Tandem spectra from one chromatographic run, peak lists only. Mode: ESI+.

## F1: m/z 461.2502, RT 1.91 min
strong (>30%): 301.1406 183.0970 419.1183 261.1130 181.0869
medium (5-30%): 398.2288 224.0921 277.1018 244.9423 133.0643

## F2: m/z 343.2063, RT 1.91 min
strong (>30%): 183.0984
medium (5-30%): 301.1413 181.0835 211.0440 120.9727 159.0879 255.0892 282.1750 182.0836 114.0977

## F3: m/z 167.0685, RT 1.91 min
strong (>30%): 149.0223 143.9993 126.9532 167.0679 84.9605 144.9634 162.9933 125.9851 165.0379 98.9575

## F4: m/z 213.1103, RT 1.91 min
strong (>30%): 151.0352 107.0224 107.0553 137.0544 178.0155 95.0532 151.0108 213.1113 167.0721 125.9850

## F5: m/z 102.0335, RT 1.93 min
strong (>30%): 88.0214 79.0182 97.0282
medium (5-30%): 91.0207 100.0822
weak (<5%): 95.0262

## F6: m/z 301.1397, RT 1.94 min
strong (>30%): 301.1387
medium (5-30%): 211.9925 114.0893 121.0646 217.1061 273.1153 99.0822 261.0650 182.0462 167.0731

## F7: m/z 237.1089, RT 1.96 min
strong (>30%): 87.0421 180.0906 146.0392 171.0842 113.1315 91.0567 217.9594 131.0698 140.0734 209.9596

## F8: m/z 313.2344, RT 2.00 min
strong (>30%): 313.2344
medium (5-30%): 153.0553 181.0336 277.2231 162.1366 85.0980 107.0863 185.0927 155.1085 197.0678

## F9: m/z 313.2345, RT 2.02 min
strong (>30%): 313.2326
medium (5-30%): 183.0996 169.0825 224.0684 143.1061 295.1177 277.1780 293.2163 191.1075 197.0985

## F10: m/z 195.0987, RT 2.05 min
strong (>30%): 195.1013 118.0451 136.0726 180.7982 139.0469 127.9925 108.0347 117.0278 91.0529 162.0885

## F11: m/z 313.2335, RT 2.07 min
strong (>30%): 313.2318
medium (5-30%): 293.2103 181.0816 109.0267 285.0980 311.0969 167.1131 213.1460 205.1191 292.0823

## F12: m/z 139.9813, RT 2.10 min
strong (>30%): 139.9812 123.0800
medium (5-30%): 118.0463 126.9604 114.0913 116.9636 113.0933 121.9734 99.9588 126.0453

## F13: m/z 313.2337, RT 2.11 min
strong (>30%): 313.2325
medium (5-30%): 181.0791 277.2310 147.1175 189.0764 92.0573 193.1578 195.1079 151.0768 189.0162

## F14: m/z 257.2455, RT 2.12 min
strong (>30%): 257.2459 124.1154 179.0781 239.1458 226.0608 240.2296 101.0691 167.1364 201.1833 239.1513

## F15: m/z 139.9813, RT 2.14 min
strong (>30%): 139.9819
medium (5-30%): 97.9908 116.9646 100.0344 95.0513 95.9762 109.0361 98.9583 97.0661 126.9588

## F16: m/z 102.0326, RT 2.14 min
strong (>30%): 88.0210 79.0163 97.0289 100.0304
medium (5-30%): 91.0244 88.0727

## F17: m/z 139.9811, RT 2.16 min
strong (>30%): 139.9812
medium (5-30%): 95.0862 114.0884 137.0474 97.0308 116.9633 137.9893 129.0586 122.9774 98.9516

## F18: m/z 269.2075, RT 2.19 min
strong (>30%): 269.2076 251.0390
medium (5-30%): 193.0859 237.1213 155.1085 174.1087 211.0874 187.1186 253.0707 169.0980

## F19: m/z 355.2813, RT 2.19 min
strong (>30%): 355.2814 183.1007 181.0860 275.1396 100.1219 161.1332 309.0876 254.1376 169.0851 353.1108

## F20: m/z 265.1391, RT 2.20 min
strong (>30%): 265.1410 207.0981 149.0287 121.9675 204.0642 167.1004 93.0711 191.1063 147.1175 183.0158

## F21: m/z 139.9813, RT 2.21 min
strong (>30%): 139.9824 82.0250
medium (5-30%): 97.0650 116.9639 98.9595 81.0716 108.0319 95.0862 95.0474 126.9577

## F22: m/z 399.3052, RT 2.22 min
strong (>30%): 399.3089 299.1589 199.0751 185.9890 318.0789 243.0604 232.0665 189.0763 179.0622 346.1259

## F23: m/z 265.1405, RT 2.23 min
strong (>30%): 265.1377
medium (5-30%): 225.1113 207.0601 139.0400 247.0316 141.0846 221.9724 109.1037 173.0976 204.0899

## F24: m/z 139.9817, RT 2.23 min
strong (>30%): 139.9822 116.9649 137.0359 95.0847 121.0620 98.0617 111.0791 113.0638
medium (5-30%): 113.0955 111.0414

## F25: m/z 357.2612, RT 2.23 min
strong (>30%): 357.2613 355.2873 197.0790 181.0801 225.1019 331.2358 210.1209
medium (5-30%): 264.0545 229.0719 280.2316

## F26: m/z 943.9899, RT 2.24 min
strong (>30%): 944.0026 516.4846 577.1494 609.1862
medium (5-30%): 237.9456 554.5590 185.1143 568.4894 697.5488 758.1339

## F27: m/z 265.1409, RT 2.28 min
strong (>30%): 265.1382 107.0759
medium (5-30%): 178.0871 95.0484 205.0850 135.0739 246.1042 218.1206 185.1331 189.0407

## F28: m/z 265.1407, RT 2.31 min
strong (>30%): 265.1405 254.0392
medium (5-30%): 83.0889 174.1470 207.1457 194.0844 209.1202 133.1010 205.1134 205.0878

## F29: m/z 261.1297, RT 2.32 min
strong (>30%): 261.1313
medium (5-30%): 143.1060 167.0026 171.0346 200.9379 228.0047 210.1466 133.0665 238.0772 243.1563

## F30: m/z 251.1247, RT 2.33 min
strong (>30%): 251.1231 212.0212 183.1393 168.0370 210.9457 231.0831 242.1127 232.0572
medium (5-30%): 170.0584 209.1161

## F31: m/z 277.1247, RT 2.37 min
strong (>30%): 149.0234 277.1266 205.0857 259.1153
medium (5-30%): 198.0738 235.0135 155.0664 127.0787 167.0425 254.2010

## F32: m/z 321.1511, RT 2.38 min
strong (>30%): 321.1502 303.1393
medium (5-30%): 233.0623 189.0424 260.9942 278.1785 239.0846 251.0827 234.0819 304.1515

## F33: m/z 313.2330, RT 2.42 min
strong (>30%): 313.2333
medium (5-30%): 127.0362 297.1651 118.0841 149.0263 253.1592 296.1384 167.0670 182.0488 165.0712

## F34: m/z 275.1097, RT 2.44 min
strong (>30%): 275.1082
medium (5-30%): 259.1132 217.1027 179.0967
weak (<5%): 145.0557 197.0454 251.0663 139.0751 267.1323 211.2058

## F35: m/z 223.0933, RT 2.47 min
strong (>30%): 223.0923
medium (5-30%): 93.0327 134.0996 105.0724 135.0739 131.0857 117.0687 205.1235 161.1255 191.0030

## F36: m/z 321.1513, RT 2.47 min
strong (>30%): 321.1509 303.1389
medium (5-30%): 319.1357 203.0969 303.9881 263.0989 304.1425 88.0428 207.0886 256.0141

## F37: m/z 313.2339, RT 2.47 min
strong (>30%): 313.2357
medium (5-30%): 277.1250 89.0718 95.0959 169.0515 188.0661 151.1159 265.1345 139.0446 218.0737

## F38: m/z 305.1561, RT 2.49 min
strong (>30%): 305.1570
medium (5-30%): 238.0782 220.0668 169.0453 137.0595
weak (<5%): 141.0530 139.0363 127.0294 128.0735 182.1239

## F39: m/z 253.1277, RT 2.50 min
strong (>30%): 253.1311 207.1223 103.0393 131.0730
medium (5-30%): 212.0822 161.0640 155.1481 110.0714 191.1487 80.9929

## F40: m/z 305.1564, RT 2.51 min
strong (>30%): 305.1563
medium (5-30%): 220.0692 238.0777 303.1386 169.0451 137.0582
weak (<5%): 193.0575 147.0573 120.0866 209.9251

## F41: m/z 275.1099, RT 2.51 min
strong (>30%): 275.1096
medium (5-30%): 241.1427 204.0814 273.0760 137.0406 95.0882 202.1038 213.1143 221.1172 116.1042

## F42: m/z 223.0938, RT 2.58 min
strong (>30%): 223.0953
medium (5-30%): 206.0840 95.0513 183.1126 91.0548 135.1156 177.0908 166.1278 193.0887 86.0950

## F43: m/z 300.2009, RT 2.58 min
strong (>30%): 283.1760
medium (5-30%): 133.0880 177.1106 300.1973 284.1797 195.1218 239.1532 282.0450 116.0719 268.0746

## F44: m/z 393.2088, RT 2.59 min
strong (>30%): 393.2089
medium (5-30%): 192.1019 113.1314 391.1990
weak (<5%): 354.2063 297.1157 186.0514 213.1055 391.1547 257.0140

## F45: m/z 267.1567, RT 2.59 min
strong (>30%): 267.1572 99.0451 139.0359 173.0898 209.1133 127.1191 95.0483 251.1274 95.0843
medium (5-30%): 119.0856

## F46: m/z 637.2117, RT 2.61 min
strong (>30%): 291.0866 139.0376
medium (5-30%): 292.0908 207.0621 123.0437 165.0521 185.0804 293.0929 193.0493
weak (<5%): 364.1838

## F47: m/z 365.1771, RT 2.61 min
strong (>30%): 365.1779 363.1640 347.1680
medium (5-30%): 321.1211 348.1722 185.0785 346.1496 167.0729 277.0979 291.0880

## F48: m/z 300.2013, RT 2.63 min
strong (>30%): 283.1751
medium (5-30%): 133.0846 284.1788 177.1102 89.0581 300.2014
weak (<5%): 134.0886 195.1239 285.1867 137.0623

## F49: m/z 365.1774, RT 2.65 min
strong (>30%): 365.1786 347.1678
medium (5-30%): 363.1609 185.0800 137.0601
weak (<5%): 195.0967 348.1727 321.1171 261.1259 193.0914

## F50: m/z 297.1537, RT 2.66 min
strong (>30%): 297.1543 103.0378 149.0602 137.0963 251.1519 275.2648 163.0670 209.0831 183.0766 233.0609

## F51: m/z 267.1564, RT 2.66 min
strong (>30%): 267.1558 99.0436
medium (5-30%): 249.1080 231.1386 187.0744 191.1064 107.0842 233.1216 124.1221 113.0722

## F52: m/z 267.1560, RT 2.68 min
strong (>30%): 267.1541 249.1113
medium (5-30%): 249.1425 93.0710 99.0422 187.0777 167.1080 113.0574 213.0415 168.0680

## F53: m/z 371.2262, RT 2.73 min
strong (>30%): 89.0582 371.2244 133.0844 369.1205 177.1110 295.0802 369.2231 91.0529 186.0866
medium (5-30%): 237.1336

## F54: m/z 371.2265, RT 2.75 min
strong (>30%): 371.2271 133.0842 89.0576 177.1098 283.1703 178.1111 209.1533
medium (5-30%): 369.2407 353.2343 104.1097

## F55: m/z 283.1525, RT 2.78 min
strong (>30%): 283.1509 267.2722 247.1329
medium (5-30%): 266.1488 257.1415 153.0927 159.0855 99.9688 133.0865 260.0316

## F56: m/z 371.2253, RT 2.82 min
strong (>30%): 371.2236 133.0838
medium (5-30%): 177.1114 327.1981 209.1532 89.0597 90.0634 170.0792 170.1311 200.0878

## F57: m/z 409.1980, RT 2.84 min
strong (>30%): 407.1878 391.1932
medium (5-30%): 349.1859 251.1292 223.0932 235.0989 133.0845 126.1057 392.1984 189.0763

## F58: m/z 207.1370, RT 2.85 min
strong (>30%): 207.1388 123.0774 123.1169 131.0879 149.0950 107.0862 85.0632 165.0864 121.1061 178.0659

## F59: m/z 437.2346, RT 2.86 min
strong (>30%): 437.2360
medium (5-30%): 251.1240 435.2168 265.1060 89.0625
weak (<5%): 209.0761 303.1570 193.0860 239.0922 396.7506

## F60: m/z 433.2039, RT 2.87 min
strong (>30%): 433.2038
medium (5-30%): 303.0849 415.2546 133.0855 327.0842 251.1247 291.0947 192.1044 134.1122
weak (<5%): 414.2446

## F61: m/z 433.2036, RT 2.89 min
strong (>30%): 433.2050
medium (5-30%): 415.2542 303.0845 133.0846 251.1245 371.2295 179.0677 193.0806 431.2146 233.0815

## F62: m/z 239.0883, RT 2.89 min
strong (>30%): 239.0885
medium (5-30%): 221.0759 223.1373 123.0789 221.1173 97.0701 195.1442 148.0911 216.0763 133.0989

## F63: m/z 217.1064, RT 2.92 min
strong (>30%): 217.1094 173.0817
medium (5-30%): 155.0692 181.0859 174.0838 158.0839 209.0994 136.0464 137.0361 178.0264

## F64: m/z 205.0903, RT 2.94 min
strong (>30%): 205.0891
medium (5-30%): 183.0745 187.0947 161.0629 105.0694 149.0951 141.0878 117.0753 133.1004 139.0508

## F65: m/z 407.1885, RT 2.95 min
strong (>30%): 407.1891
medium (5-30%): 349.1826
weak (<5%): 350.1879 268.0756 147.0500 305.1604 405.1616 177.1148 365.6875 307.1124

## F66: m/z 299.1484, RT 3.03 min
strong (>30%): 245.1125 149.0577 299.1528 203.0695 263.1256 203.1043 262.1358 131.0503 204.1069 85.0981

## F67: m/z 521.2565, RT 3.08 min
strong (>30%): 521.2565
medium (5-30%): 503.3049 504.3016 133.0845
weak (<5%): 307.1111 219.1011 519.2487 459.2792 89.0617 177.1086

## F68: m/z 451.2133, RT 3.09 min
strong (>30%): 451.2169 449.2488 393.2099 267.1574 279.1226
medium (5-30%): 155.0690 209.0837 449.1873 435.3278 435.2227

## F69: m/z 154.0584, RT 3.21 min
strong (>30%): 109.0990 95.0823 137.1010 127.0339 93.0673 135.1156 107.0842 154.0605 111.0770 131.9704

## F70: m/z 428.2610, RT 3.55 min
strong (>30%): 133.0850 177.1115 89.0583 155.0986 221.1368
medium (5-30%): 146.0924 199.1243 265.1658 102.0669 353.2112

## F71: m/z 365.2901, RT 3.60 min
strong (>30%): 183.1491 156.1374
medium (5-30%): 184.1511 205.1320 251.1268

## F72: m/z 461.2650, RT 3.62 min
strong (>30%): 133.0857 89.0597 210.1164 221.1370 144.0768 188.1000 254.1433 205.1323 177.1118 131.0755

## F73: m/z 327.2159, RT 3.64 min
strong (>30%): 125.0956 123.0806 291.1946 325.1643 191.1453 111.0819 107.0855 199.1358 127.0755 151.1123

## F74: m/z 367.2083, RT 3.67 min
strong (>30%): 183.1488 367.2082 205.1308 365.1949 156.1371
medium (5-30%): 251.1252 157.1416 184.1543 349.2584 167.0674

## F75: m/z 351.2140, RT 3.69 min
strong (>30%): 351.2140
medium (5-30%): 235.0945 207.1329 105.0714 333.2002
weak (<5%): 315.1622 229.0750 129.0745 333.3087 93.0750

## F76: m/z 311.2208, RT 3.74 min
strong (>30%): 191.0607 309.1639 291.1961 275.1981 293.2117 163.1098 95.0493 125.0958 147.1184 153.0890

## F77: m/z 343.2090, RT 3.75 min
strong (>30%): 343.2085 181.0503
medium (5-30%): 309.2040 221.1174 101.0601 127.0786 307.1608 167.0721 308.1820 247.1315

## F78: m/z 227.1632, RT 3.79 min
strong (>30%): 227.1620 209.1518 151.1091 123.0773 127.1107 135.1120 210.1619 127.0731 107.0835 121.0996

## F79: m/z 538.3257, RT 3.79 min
strong (>30%): 133.0856 199.1203 209.1550 181.0496 175.0954 89.0594 535.3134 177.1077 298.1263 405.1954

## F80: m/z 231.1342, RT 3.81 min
strong (>30%): 231.1338 172.0951 125.0951
medium (5-30%): 193.1245 195.1472 170.1285 191.0909 159.0804 136.0879 212.1748

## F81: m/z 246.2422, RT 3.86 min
strong (>30%): 246.2424
medium (5-30%): 229.1437 205.1303 228.2299 107.0675 101.0597 209.1155 244.2274 198.2250 111.1168

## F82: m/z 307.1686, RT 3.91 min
strong (>30%): 290.2068 307.1674 291.1921 131.0476 169.0825 209.1527 247.1749 149.0952 123.0782 127.0720

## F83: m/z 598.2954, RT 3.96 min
strong (>30%): 184.0717 133.0848 598.2976
medium (5-30%): 209.0770 596.3612 235.0916 596.2676 227.1470 595.3431 576.3468

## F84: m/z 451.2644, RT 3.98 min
strong (>30%): 451.2643 449.2508
medium (5-30%): 133.0852 102.0649 89.0586 215.1229 189.1283 449.2088 155.0984 221.1456

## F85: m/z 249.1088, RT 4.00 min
strong (>30%): 249.1081
medium (5-30%): 149.0919 101.0591 107.0513 113.0596 184.0718 236.1306 247.0911 141.0540 123.1164

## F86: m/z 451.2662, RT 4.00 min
strong (>30%): 451.2667 449.2501
medium (5-30%): 449.2092 89.0577 215.1314 245.1360 225.1054 167.0707 178.1112 235.1319

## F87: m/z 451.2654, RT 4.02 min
strong (>30%): 451.2649 449.2509
medium (5-30%): 213.1201 268.1243 195.0997 253.1404 251.1249 391.2060 414.2177 432.2336

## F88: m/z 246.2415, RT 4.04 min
strong (>30%): 246.2409 228.2339
medium (5-30%): 205.1327 229.1410 211.1480 172.0999 236.1089 171.1205 102.0548 131.0470

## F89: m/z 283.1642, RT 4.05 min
strong (>30%): 107.0473 131.0811 189.1272 149.0942 99.0440 169.9626 265.1729 181.1004 89.0598 207.1410

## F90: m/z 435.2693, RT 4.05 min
strong (>30%): 435.2687 433.2724 235.0905 433.2098 265.1480
medium (5-30%): 164.1019 205.1220 209.0788 307.1750 111.0853

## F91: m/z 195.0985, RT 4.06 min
strong (>30%): 195.0993
medium (5-30%): 149.1015 164.0450 176.1424 91.0510 135.0508 95.0499 184.0770 159.1105 152.0534

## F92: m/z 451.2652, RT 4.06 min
strong (>30%): 451.2646 449.2512
medium (5-30%): 335.1572 335.1857 133.0815 277.1042 251.1242 431.2282 337.1597 435.2848

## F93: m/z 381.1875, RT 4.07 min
strong (>30%): 381.1883 379.2082 209.1145
medium (5-30%): 153.0577 267.1599 167.1055 151.1086 231.1044 183.1467 223.1324

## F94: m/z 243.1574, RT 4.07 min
strong (>30%): 209.1503 183.1502 99.0420 207.1429 221.1141 123.0413 139.1126 153.0842 212.0909 91.0548

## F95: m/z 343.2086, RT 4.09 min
strong (>30%): 343.2107 183.1014 153.0927 139.0743 133.0988 341.1813 227.1686 93.0703 309.1980 341.2663

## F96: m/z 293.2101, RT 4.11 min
strong (>30%): 293.2145 275.1686 95.0493 251.2238 209.1212 193.1592 95.0918 275.1976 277.1797 147.1190

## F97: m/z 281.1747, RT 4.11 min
strong (>30%): 263.1622 93.0692 150.0254 149.0205 263.1331 168.0722 236.1762 135.0809 195.0967 109.1036

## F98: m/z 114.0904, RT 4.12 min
strong (>30%): 114.0901
medium (5-30%): 95.0836 79.0526 84.0449

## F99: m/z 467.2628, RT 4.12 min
strong (>30%): 467.2599 465.2447 133.0862
medium (5-30%): 447.2554 283.1488 451.2680 465.2804 155.1068 165.0875 218.0972

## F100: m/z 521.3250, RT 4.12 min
strong (>30%): 519.3130 521.3250
medium (5-30%): 133.0844 155.0974 177.1132 505.2935 145.0989 519.1902 208.0911 102.0679

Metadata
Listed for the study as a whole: Homo sapiens, environmental samples
Mass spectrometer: maXis
Study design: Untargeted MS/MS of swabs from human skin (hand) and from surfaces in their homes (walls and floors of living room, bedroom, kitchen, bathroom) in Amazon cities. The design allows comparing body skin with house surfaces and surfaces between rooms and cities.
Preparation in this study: Swab samples extracted and analysed by LC-MS/MS on a maXis QTOF instrument; samples run in 96-well plates.
Sample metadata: material: house wall surface
Project: Amazon skin and environmental samples
MassIVE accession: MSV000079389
